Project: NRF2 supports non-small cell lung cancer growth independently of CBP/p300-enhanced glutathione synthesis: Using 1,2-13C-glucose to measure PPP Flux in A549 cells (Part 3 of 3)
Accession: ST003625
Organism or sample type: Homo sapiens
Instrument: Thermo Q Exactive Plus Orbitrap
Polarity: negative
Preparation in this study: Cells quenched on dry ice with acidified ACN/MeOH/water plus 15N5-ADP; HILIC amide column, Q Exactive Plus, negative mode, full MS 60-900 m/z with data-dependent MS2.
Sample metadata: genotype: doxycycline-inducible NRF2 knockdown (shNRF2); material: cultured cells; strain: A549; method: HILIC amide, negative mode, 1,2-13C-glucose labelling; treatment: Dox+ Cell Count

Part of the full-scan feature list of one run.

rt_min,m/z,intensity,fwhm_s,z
4.57,322.064,5.5e5,1,-
4.57,304.053,3.9e5,2,-
4.57,404.067,3.0e5,2,-
4.58,519.076,1.7e6,2,-
4.58,103.058,1.4e6,2,-
4.58,254.044,8.7e5,2,-
4.58,542.063,8.6e5,4,-
4.58,319.022,6.9e5,2,-
4.58,483.028,5.0e5,2,-
4.58,499.100,3.3e5,1,-
4.58,236.015,3.7e6,2,1
4.58,396.046,2.9e6,2,-
4.58,523.051,1.8e6,2,1
4.58,605.055,1.7e6,2,1
4.58,497.094,1.4e6,2,-
4.58,662.054,1.2e6,3,-
4.58,492.065,8.0e5,2,-
4.58,214.048,7.8e5,3,-
4.58,744.057,7.3e5,2,-
4.58,689.064,6.1e5,2,-
4.58,500.052,5.6e5,2,-
4.58,521.082,3.8e5,2,-
4.58,66.229,3.4e5,2,-
4.59,359.045,2.8e6,2,1
4.59,337.063,2.1e6,2,1
4.59,214.033,2.1e6,2,-
4.59,441.048,2.0e6,2,1
4.59,150.058,1.9e6,2,-
4.59,564.028,1.9e6,3,1
4.59,361.052,1.7e6,2,-
4.59,315.081,1.6e6,2,-
4.59,443.055,1.3e6,1,1
4.59,339.070,1.0e6,1,-
4.59,317.088,1.0e6,1,-
4.59,525.058,1.0e6,2,-
4.59,687.058,9.3e5,2,-
4.59,607.061,8.9e5,2,-
4.59,316.085,7.3e5,1,-
4.59,320.025,6.8e5,2,-
4.59,104.062,6.3e5,1,-
4.59,114.018,6.2e5,1,-
4.59,484.031,5.2e5,2,-
4.59,232.062,4.8e5,2,-
4.59,119.034,3.3e5,5,-
4.59,318.018,2.8e6,2,-
4.59,482.025,2.5e6,3,-
4.59,400.021,2.3e6,2,-
4.59,172.040,8.0e5,2,-
4.59,543.065,7.9e5,3,-
4.59,402.028,5.6e5,2,-
4.59,64.228,4.6e5,2,-
4.60,660.047,4.6e6,3,1
4.60,742.050,2.0e6,3,1
4.60,118.968,5.4e5,6,-
4.60,824.054,3.5e5,2,-
4.60,305.000,7.5e5,4,-
4.60,79.450,5.7e5,3,-
4.60,95.980,4.9e5,9,-
4.60,372.998,4.7e5,4,-
4.61,126.995,4.4e5,3,-
4.62,73.028,4.2e5,8,-
4.62,305.195,1.1e6,6,-
4.62,387.047,9.5e5,3,-
4.62,386.993,7.8e5,4,-
4.62,223.127,6.6e5,7,-
4.62,469.002,5.9e5,3,-
4.62,469.356,4.9e5,4,-
4.63,701.024,3.4e6,4,1
4.63,70.338,1.7e6,4,-
4.63,387.271,8.8e5,5,-
4.63,125.023,8.4e5,2,-
4.63,879.045,7.7e5,3,-
4.63,687.008,5.5e5,2,-
4.63,485.004,5.2e5,3,-
4.63,89.042,4.2e5,6,-
4.63,161.045,3.8e6,3,-
4.63,797.042,3.7e6,4,1
4.63,134.036,2.1e6,1,-
4.63,222.062,1.4e6,3,-
4.63,468.995,9.0e5,4,-
4.63,79.450,8.5e5,2,-
4.63,539.022,6.5e5,3,-
4.63,470.015,5.8e5,2,-
4.63,468.698,4.8e5,3,-
4.63,567.006,4.5e5,3,-
4.63,70.450,3.2e5,4,-
4.63,553.038,3.2e6,4,-
4.63,305.009,1.6e6,3,-
4.63,620.024,1.3e6,4,-
4.63,168.989,6.9e5,4,-
4.63,91.030,5.0e5,5,-
4.63,99.008,5.0e5,2,-
4.63,370.011,4.5e5,4,-
4.63,454.997,4.1e5,3,-
4.64,728.034,1.0e6,2,-
4.64,386.006,6.7e5,2,-
4.64,61.338,5.1e5,2,-
4.64,291.016,4.8e5,3,-
4.64,632.015,4.1e5,2,-
4.64,482.025,4.3e6,2,1
4.64,214.033,3.5e6,2,1
4.64,564.028,3.2e6,2,1
4.64,646.031,2.4e6,2,1
4.64,154.011,1.9e6,2,-
4.64,87.008,1.7e6,2,-
4.64,468.009,7.5e5,2,-
4.64,550.012,6.7e5,2,-
4.64,79.450,6.6e5,2,-
4.64,372.998,4.6e5,2,-
4.64,156.018,3.7e5,2,-
4.64,68.781,3.4e5,4,-
4.65,154.061,2.6e6,4,-
4.65,783.026,8.7e5,4,-
4.65,386.778,8.5e5,3,-
4.65,304.003,6.9e5,2,-
4.65,223.011,6.5e5,6,-
4.65,236.065,1.1e6,5,-
4.65,304.850,9.9e5,4,-
4.65,222.911,6.8e5,4,-
4.65,135.039,5.6e5,3,-
4.65,280.979,4.0e5,4,-
4.66,221.999,9.2e5,2,-
4.66,320.997,4.1e5,4,-
4.66,621.961,8.1e5,1,-
4.67,632.953,3.3e6,1,-
4.67,714.956,2.5e6,1,-
4.67,692.974,1.8e6,1,-
4.67,550.949,1.4e6,1,-
4.67,673.954,1.4e6,1,-
4.67,596.955,1.2e6,1,-
4.67,580.960,1.1e6,1,-
4.67,796.960,9.9e5,2,-
4.67,468.945,6.7e5,1,-
4.67,295.953,5.6e5,2,-
4.67,377.956,4.9e5,2,-
4.67,95.980,4.7e5,9,-
4.67,432.948,3.3e6,2,-
4.67,610.929,1.9e6,1,-
4.67,528.925,1.8e6,1,-
4.67,514.952,1.8e6,2,-
4.67,670.908,1.7e6,2,-
4.67,640.897,9.5e5,1,-
4.67,651.930,7.9e5,1,-
4.67,621.920,7.8e5,1,-
4.67,692.890,6.1e5,1,-
4.67,90.046,5.2e5,14,-
4.67,251.989,4.3e5,3,-
4.67,350.945,4.9e6,4,-
4.67,588.905,4.4e6,2,1
4.67,569.927,1.6e6,1,-
4.67,607.841,1.3e6,3,-
4.67,599.896,1.2e6,2,-
4.67,558.894,1.2e6,2,-
4.67,574.889,1.0e6,2,-
4.67,465.900,7.8e5,2,-
4.67,487.924,7.6e5,2,-
4.67,566.923,7.0e5,2,-
4.68,566.839,4.5e6,4,-
4.68,342.979,3.2e6,4,-
4.68,495.869,2.5e6,3,-
4.68,492.886,1.9e6,4,-
4.68,536.871,1.5e6,3,-
4.68,730.846,1.2e6,1,-
4.68,577.872,1.1e6,2,-
4.68,588.864,1.1e6,2,-
4.68,186.938,9.2e5,4,-
4.68,517.893,9.1e5,1,-
4.68,768.718,9.0e5,3,-
4.68,626.860,8.7e5,3,-
4.68,664.817,7.5e5,3,-
4.68,618.832,7.1e5,2,-
4.68,577.831,7.0e5,3,-
4.68,529.863,6.3e5,2,-
4.68,273.971,5.4e5,2,-
4.68,344.830,5.0e5,3,-
4.68,600.833,4.0e5,3,-
4.68,634.827,3.4e5,2,-
4.68,544.774,4.0e6,3,-
4.68,242.965,3.0e6,4,-
4.68,306.898,2.3e6,4,-
4.68,555.807,2.2e6,3,-
4.68,454.868,2.2e6,3,-
4.68,648.843,1.7e6,4,-
4.68,160.961,1.7e6,4,-
4.68,514.805,1.7e6,3,-
4.68,585.776,1.3e6,2,-
4.68,388.901,1.2e6,3,-
4.68,708.781,1.1e6,3,-
4.68,637.810,8.9e5,3,-
4.68,667.779,8.6e5,3,-
4.68,656.746,8.2e5,3,-
4.68,790.784,7.7e5,2,-
4.68,552.824,6.2e5,2,-
4.68,470.904,5.9e5,3,-
4.68,589.801,4.4e5,2,-
4.69,503.815,4.4e6,3,-
4.69,664.734,3.0e6,3,-
4.69,484.920,3.0e6,4,-
4.69,340.859,3.0e6,3,-
4.69,328.880,2.8e6,3,-
